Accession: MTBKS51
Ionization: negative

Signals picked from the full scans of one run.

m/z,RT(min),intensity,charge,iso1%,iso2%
183.016,8.39,1.9e1,-,-,-
112.987,8.39,6.1e0,-,-,-
172.829,8.41,2.7e1,-,-,-
162.984,8.41,9.1e0,-,-,-
162.841,8.41,3.7e1,-,-,-
137.009,8.41,3.4e1,-,-,-
141.867,8.41,1.3e1,-,-,-
136.872,8.41,1.1e1,-,-,-
158.849,8.41,5.1e0,-,-,-
136.912,8.41,4.7e0,-,-,-
199.804,8.42,2.0e1,-,-,-
205.844,8.42,8.1e0,-,-,-
118.898,8.42,4.1e0,-,-,-
207.834,8.43,8.1e0,-,-,-
138.876,8.43,6.7e0,-,-,-
314.737,8.43,6.1e0,-,-,-
171.831,8.43,4.1e0,-,-,-
216.851,8.43,4.1e0,-,-,-
178.974,8.44,7.1e0,-,-,-
172.836,8.45,2.7e1,-,-,-
117.929,8.46,2.2e1,-,-,-
157.858,8.46,6.0e0,-,-,-
123.901,8.46,5.1e0,-,-,-
164.838,8.46,1.6e1,-,-,-
159.872,8.46,1.5e1,-,-,-
174.824,8.47,1.8e1,-,-,-
126.878,8.48,7.1e0,-,-,-
170.834,8.49,3.4e1,-,-,-
103.919,8.49,1.6e1,-,-,-
141.872,8.49,1.0e1,-,-,-
187.849,8.49,8.6e0,-,-,-
158.932,8.49,4.1e0,-,-,-
128.882,8.49,4.1e0,-,-,-
162.837,8.50,3.1e1,-,-,-
197.948,8.50,4.1e0,-,-,-
115.920,8.52,2.9e1,-,-,-
174.875,8.52,7.6e0,-,-,-
177.844,8.52,5.1e0,-,-,-
102.949,8.52,2.6e1,-,-,-
159.863,8.52,1.0e1,-,-,-
118.924,8.52,6.1e0,-,-,-
140.866,8.52,4.1e0,-,-,-
157.863,8.53,5.1e0,-,-,-
104.931,8.53,4.1e0,-,-,-
158.851,8.55,5.1e0,-,-,-
126.887,8.55,4.1e0,-,-,-
125.874,8.57,3.9e1,-,-,-
170.831,8.57,3.1e1,-,-,-
178.976,8.57,6.8e0,-,-,-
157.857,8.57,5.1e0,-,-,-
147.890,8.57,5.1e0,-,-,-
210.827,8.57,4.1e0,-,-,-
101.939,8.58,1.1e1,-,-,-
188.846,8.58,8.7e0,-,-,-
173.863,8.58,7.1e0,-,-,-
122.894,8.58,5.1e0,-,-,-
241.799,8.58,4.1e0,-,-,-
162.986,8.59,7.1e0,-,-,-
163.859,8.60,1.5e1,-,-,-
137.006,8.61,3.6e1,-,-,-
180.852,8.61,7.1e0,-,-,-
170.834,8.62,3.3e1,-,-,-
161.846,8.63,8.8e0,-,-,-
201.798,8.63,6.1e0,-,-,-
457.799,8.63,4.1e0,-,-,-
425.106,8.63,4.1e0,-,-,-
197.811,8.64,4.3e1,-,-,-
168.834,8.64,2.3e1,-,-,-
174.830,8.64,1.7e1,-,-,-
118.930,8.64,8.1e0,-,-,-
217.864,8.64,4.6e0,-,-,-
162.841,8.65,3.5e1,-,-,-
199.807,8.65,2.5e1,-,-,-
122.896,8.65,1.0e1,-,-,-
127.872,8.66,2.7e1,-,-,-
159.877,8.67,1.3e1,-,-,-
129.865,8.67,7.0e0,-,-,-
169.900,8.67,5.1e0,-,-,-
272.792,8.67,4.1e0,-,-,-
183.014,8.68,1.6e1,-,-,-
103.917,8.68,1.2e1,-,-,-
150.905,8.68,5.1e0,-,-,-
141.869,8.68,1.0e1,-,-,-
179.841,8.68,7.1e0,-,-,-
201.804,8.68,6.2e0,-,-,-
117.929,8.69,1.5e1,-,-,-
118.991,8.69,1.1e1,-,-,-
114.932,8.69,1.0e1,-,-,-
162.984,8.69,7.1e0,-,-,-
151.887,8.69,4.2e0,-,-,-
134.988,8.70,9.1e0,-,-,-
123.904,8.70,6.1e0,-,-,-
112.984,8.70,4.5e0,-,-,-
209.837,8.70,4.1e0,-,-,-
178.868,8.71,9.1e0,-,-,-
647.612,8.71,4.1e0,-,-,-
118.995,8.72,8.5e0,-,-,-
162.837,8.73,3.3e1,-,-,-
159.868,8.73,1.8e1,-,-,-
206.826,8.74,6.1e0,-,-,-
172.830,8.74,3.7e1,-,-,-
174.824,8.74,1.7e1,-,-,-
164.838,8.75,1.5e1,-,-,-
405.268,8.75,7.1e0,-,-,-
145.929,8.76,1.0e1,-,-,-
163.859,8.77,1.7e1,-,-,-
197.809,8.78,4.7e1,-,-,-
179.849,8.78,7.1e0,-,-,-
146.936,8.80,1.3e1,-,-,-
180.861,8.81,7.1e0,-,-,-
129.869,8.82,9.1e0,-,-,-
118.991,8.82,7.6e0,-,-,-
230.863,8.82,4.1e0,-,-,-
160.839,8.83,3.7e1,-,-,-
170.832,8.83,3.4e1,-,-,-
137.007,8.83,3.1e1,-,-,-
115.919,8.83,2.9e1,-,-,-
157.861,8.83,1.0e1,-,-,-
114.931,8.83,9.4e0,-,-,-
101.940,8.83,6.1e0,-,-,-
112.988,8.83,4.1e0,-,-,-
173.837,8.84,5.1e0,-,-,-
162.840,8.85,4.0e1,-,-,-
172.829,8.85,3.0e1,-,-,-
141.865,8.85,1.1e1,-,-,-
201.798,8.85,7.1e0,-,-,-
178.864,8.85,6.1e0,-,-,-
195.810,8.86,4.0e1,-,-,-
103.919,8.86,1.3e1,-,-,-
137.009,8.87,3.7e1,-,-,-
100.933,8.87,1.6e1,-,-,-
206.970,8.87,1.4e1,-,-,-
145.931,8.87,1.2e1,-,-,-
229.023,8.87,5.1e0,-,-,-
174.832,8.88,7.4e0,-,-,-
207.846,8.88,6.0e0,-,-,-
118.997,8.89,8.1e0,-,-,-
125.872,8.91,5.3e1,-,-,-
164.838,8.91,1.3e1,-,-,-
118.927,8.91,1.0e1,-,-,-
127.872,8.92,2.8e1,-,-,-
159.865,8.92,1.7e1,-,-,-
102.946,8.93,2.2e1,-,-,-
136.875,8.94,1.1e1,-,-,-
501.138,8.94,5.1e0,-,-,-
173.874,8.96,1.4e1,-,-,-
127.868,8.97,2.1e1,1,14,-
163.864,8.98,1.5e1,-,-,-
100.935,8.99,2.2e1,-,-,-
183.014,8.99,1.2e1,-,-,-
205.837,8.99,1.1e1,-,-,-
556.006,8.99,9.1e0,-,-,-
122.896,8.99,7.1e0,-,-,-
126.877,8.99,6.1e0,-,-,-
157.862,8.99,5.1e0,-,-,-
117.930,9.00,2.1e1,-,-,-
145.925,9.00,1.2e1,-,-,-
134.986,9.01,1.0e1,-,-,-
262.862,9.01,7.1e0,-,-,-
197.809,9.03,3.8e1,-,-,-
138.874,9.03,1.2e1,-,-,-
161.864,9.04,1.6e1,-,-,-
199.799,9.05,1.6e1,-,-,-
206.971,9.05,1.0e1,-,-,-
136.877,9.06,1.6e1,-,-,-
127.870,9.07,2.5e1,-,-,-
145.933,9.07,1.3e1,-,-,-
114.936,9.08,1.0e1,-,-,-
100.931,9.10,1.7e1,-,-,-
339.199,9.11,8.1e0,-,-,-
162.988,9.12,1.0e1,-,-,-
532.077,9.12,6.1e0,-,-,-
220.145,9.12,5.1e0,-,-,-
164.836,9.12,1.6e1,-,-,-
141.869,9.13,1.7e1,-,-,-
118.983,9.13,5.1e0,-,-,-
160.842,9.14,4.8e1,-,-,-
180.863,9.14,9.1e0,-,-,-
118.928,9.14,8.4e0,-,-,-
174.829,9.15,2.1e1,-,-,-
510.047,9.15,8.6e0,-,-,-
125.926,9.15,4.1e0,-,-,-
199.802,9.16,2.6e1,-,-,-
102.949,9.16,2.0e1,-,-,-
236.104,9.17,4.8e1,-,-,-
221.153,9.17,2.6e1,-,-,-
114.933,9.18,1.0e1,-,-,-
100.927,9.19,1.7e1,-,-,-
176.820,9.20,5.1e0,-,-,-
172.830,9.22,4.6e1,-,-,-
168.838,9.22,3.8e1,-,-,-
163.839,9.22,7.4e0,-,-,-
115.918,9.23,3.0e1,-,-,-
186.858,9.23,8.9e0,-,-,-
532.091,9.23,6.1e0,-,-,-
162.839,9.24,4.3e1,-,-,-
195.812,9.24,3.9e1,-,-,-
174.829,9.24,2.6e1,-,-,-
103.921,9.24,1.8e1,-,-,-
141.865,9.24,1.2e1,-,-,-
221.157,9.25,2.9e1,-,-,-
122.892,9.25,1.0e1,-,-,-
293.176,9.27,2.3e1,-,-,-
151.885,9.27,1.2e1,-,-,-
199.807,9.28,2.4e1,-,-,-
163.864,9.28,1.2e1,-,-,-
134.895,9.28,9.8e0,-,-,-
100.925,9.28,1.4e1,-,-,-
531.081,9.29,1.9e1,-,-,-
112.985,9.29,6.1e0,-,-,-
102.947,9.30,2.2e1,-,-,-
145.929,9.30,1.2e1,-,-,-
183.011,9.30,1.0e1,-,-,-
438.110,9.31,6.2e0,-,-,-
146.939,9.32,1.2e1,-,-,-
207.831,9.33,1.2e1,-,-,-
218.865,9.33,9.1e0,-,-,-
512.017,9.33,6.1e0,-,-,-
183.019,9.34,9.1e0,-,-,-
218.975,9.34,4.1e0,-,-,-
145.926,9.34,1.1e1,-,-,-
182.855,9.34,9.5e0,-,-,-
293.168,9.35,1.8e1,-,-,-
135.903,9.35,1.0e1,-,-,-
168.837,9.36,2.5e1,-,-,-
201.809,9.36,6.6e0,-,-,-
190.923,9.36,4.1e0,-,-,-
178.975,9.38,6.1e0,-,-,-
162.842,9.39,4.7e1,-,-,-
145.934,9.39,1.2e1,-,-,-
159.870,9.39,1.4e1,-,-,-
162.983,9.39,8.1e0,-,-,-
182.864,9.39,7.1e0,-,-,-
395.242,9.39,6.8e0,-,-,-
134.881,9.40,1.7e1,-,-,-
339.191,9.40,1.2e1,-,-,-
201.804,9.41,7.1e0,-,-,-
143.875,9.43,7.1e0,-,-,-
127.870,9.44,3.1e1,-,-,-
117.928,9.44,2.4e1,-,-,-
183.016,9.44,1.4e1,-,-,-
159.862,9.44,1.3e1,-,-,-
180.865,9.46,7.4e0,-,-,-
169.895,9.46,4.1e0,-,-,-
123.903,9.47,8.6e0,-,-,-
164.836,9.48,1.7e1,-,-,-
179.842,9.48,1.1e1,-,-,-
293.176,9.49,2.1e1,-,-,-
314.737,9.49,6.1e0,-,-,-
118.928,9.50,1.0e1,-,-,-
118.991,9.50,8.1e0,-,-,-
138.878,9.50,1.0e1,-,-,-
429.812,9.50,4.8e0,-,-,-
140.868,9.50,4.1e0,-,-,-
137.008,9.51,3.8e1,-,-,-
141.867,9.51,1.5e1,-,-,-
237.100,9.51,7.1e0,-,-,-
405.259,9.51,6.1e0,-,-,-
157.858,9.51,6.1e0,-,-,-
168.835,9.52,3.3e1,-,-,-
117.929,9.52,1.9e1,-,-,-
187.977,9.53,4.9e0,-,-,-
122.892,9.54,8.7e0,-,-,-
183.009,9.55,1.5e1,-,-,-
103.918,9.55,1.5e1,-,-,-
153.874,9.55,9.5e0,-,-,-
229.022,9.55,8.1e0,-,-,-
209.145,9.55,5.1e0,-,-,-
339.197,9.56,1.4e1,-,-,-
199.804,9.56,3.1e1,-,-,-
151.881,9.56,8.3e0,-,-,-
112.983,9.56,7.1e0,-,-,-
182.854,9.56,6.1e0,-,-,-
270.854,9.56,5.1e0,-,-,-
135.898,9.57,7.7e0,-,-,-
114.935,9.60,1.0e1,-,-,-
195.812,9.61,5.5e1,-,-,-
199.800,9.61,3.5e1,-,-,-
265.185,9.61,5.1e0,-,-,-
218.995,9.62,4.1e0,-,-,-
102.944,9.63,1.8e1,-,-,-
136.872,9.63,1.7e1,-,-,-
172.830,9.64,5.3e1,-,-,-
137.006,9.64,3.1e1,-,-,-
162.981,9.64,7.9e0,-,-,-
174.826,9.65,2.4e1,-,-,-
138.872,9.65,1.1e1,-,-,-
161.875,9.66,8.1e0,-,-,-
171.836,9.66,6.1e0,-,-,-
368.977,9.67,2.6e1,-,-,-
115.919,9.67,3.5e1,-,-,-
159.874,9.67,8.1e0,-,-,-
262.854,9.67,6.9e0,-,-,-
205.833,9.67,5.1e0,-,-,-
117.928,9.68,2.2e1,-,-,-
168.986,9.68,1.4e1,-,-,-
178.867,9.68,5.8e0,-,-,-
206.968,9.69,1.5e1,-,-,-
160.907,9.69,4.1e0,-,-,-
187.880,9.70,6.1e0,-,-,-
100.932,9.71,2.1e1,-,-,-
219.851,9.71,6.1e0,-,-,-
162.838,9.72,5.7e1,-,-,-
125.873,9.72,4.6e1,1,12,72
136.894,9.72,1.5e1,-,-,-
140.874,9.72,5.7e0,-,-,-
168.837,9.73,4.0e1,-,-,-
135.901,9.73,6.1e0,-,-,-
136.877,9.74,1.3e1,-,-,-
174.831,9.75,1.9e1,-,-,-
146.938,9.76,1.0e1,-,-,-
122.890,9.76,8.1e0,-,-,-
241.787,9.76,4.1e0,-,-,-
309.177,9.77,5.1e0,-,-,-
100.935,9.78,1.9e1,-,-,-
162.983,9.78,1.1e1,-,-,-
168.840,9.78,3.4e1,-,-,-
368.972,9.79,2.6e1,-,-,-
112.986,9.79,7.9e0,-,-,-
395.244,9.79,6.8e0,-,-,-
134.895,9.80,2.1e1,-,-,-
164.835,9.81,2.2e1,-,-,-
179.833,9.81,6.1e0,-,-,-
314.726,9.81,6.1e0,-,-,-
118.928,9.81,4.3e0,-,-,-
206.832,9.82,8.1e0,-,-,-
183.013,9.83,1.4e1,-,-,-
123.901,9.83,4.1e0,-,-,-
138.872,9.84,1.2e1,-,-,-
176.829,9.84,9.7e0,-,-,-
476.194,9.84,4.1e0,-,-,-
169.890,9.85,4.1e0,-,-,-
145.938,9.86,9.5e0,-,-,-
103.922,9.87,1.3e1,-,-,-
135.898,9.88,8.2e0,-,-,-
118.903,9.88,6.1e0,-,-,-
179.843,9.89,1.3e1,-,-,-
146.890,9.89,5.1e0,-,-,-
119.915,9.89,4.1e0,-,-,-
214.818,9.89,5.1e0,-,-,-
201.803,9.90,1.2e1,-,-,-
207.936,9.90,4.1e0,-,-,-
134.874,9.91,1.0e1,-,-,-
157.859,9.92,1.2e1,-,-,-
177.851,9.92,8.5e0,-,-,-
129.866,9.92,6.1e0,-,-,-
219.843,9.92,5.1e0,-,-,-
290.777,9.93,4.1e0,-,-,-
118.930,9.94,7.1e0,-,-,-
143.991,9.94,4.1e0,-,-,-
485.291,9.94,7.1e0,-,-,-
127.872,9.95,3.5e1,-,-,-
137.008,9.95,3.1e1,-,-,-
161.862,9.95,1.4e1,-,-,-
145.925,9.97,1.3e1,-,-,-
103.918,9.97,1.1e1,-,-,-
405.272,9.97,8.1e0,-,-,-
122.891,9.97,6.9e0,-,-,-
161.868,9.98,1.5e1,-,-,-
114.941,9.98,8.7e0,-,-,-
126.875,9.98,6.3e0,-,-,-
136.871,9.99,1.7e1,-,-,-
180.861,9.99,9.1e0,-,-,-
162.982,10.00,9.2e0,-,-,-
137.008,10.00,3.1e1,-,-,-
115.922,10.01,3.1e1,-,-,-
117.932,10.01,1.8e1,-,-,-
262.858,10.01,5.1e0,-,-,-
162.840,10.02,5.1e1,-,-,-
339.196,10.02,1.1e1,-,-,-
181.837,10.02,5.1e0,-,-,-
127.869,10.03,2.5e1,-,-,-
122.896,10.03,6.8e0,-,-,-
168.835,10.04,4.3e1,-,-,-
143.866,10.04,1.0e1,-,-,-
178.979,10.04,7.1e0,-,-,-
201.802,10.05,1.1e1,-,-,-
145.928,10.05,1.1e1,-,-,-
307.778,10.05,5.1e0,-,-,-
147.895,10.05,4.1e0,-,-,-
199.804,10.06,4.4e1,-,-,-
103.922,10.07,1.1e1,-,-,-
145.924,10.08,1.2e1,-,-,-
126.881,10.08,5.1e0,-,-,-
100.929,10.10,2.1e1,-,-,-
162.839,10.11,5.5e1,-,-,-
125.874,10.11,4.9e1,-,-,-
102.948,10.11,2.8e1,-,-,-
125.870,10.11,3.4e1,-,-,-
137.011,10.11,2.5e1,-,-,-
279.153,10.11,5.1e0,-,-,-
172.835,10.12,4.9e1,-,-,-
127.870,10.12,3.4e1,-,-,-
187.849,10.12,1.1e1,-,-,-
140.870,10.12,6.1e0,-,-,-
178.972,10.13,9.1e0,-,-,-
162.978,10.14,9.1e0,-,-,-
183.012,10.16,1.6e1,-,-,-
163.851,10.16,1.4e1,-,-,-
118.987,10.16,8.1e0,-,-,-
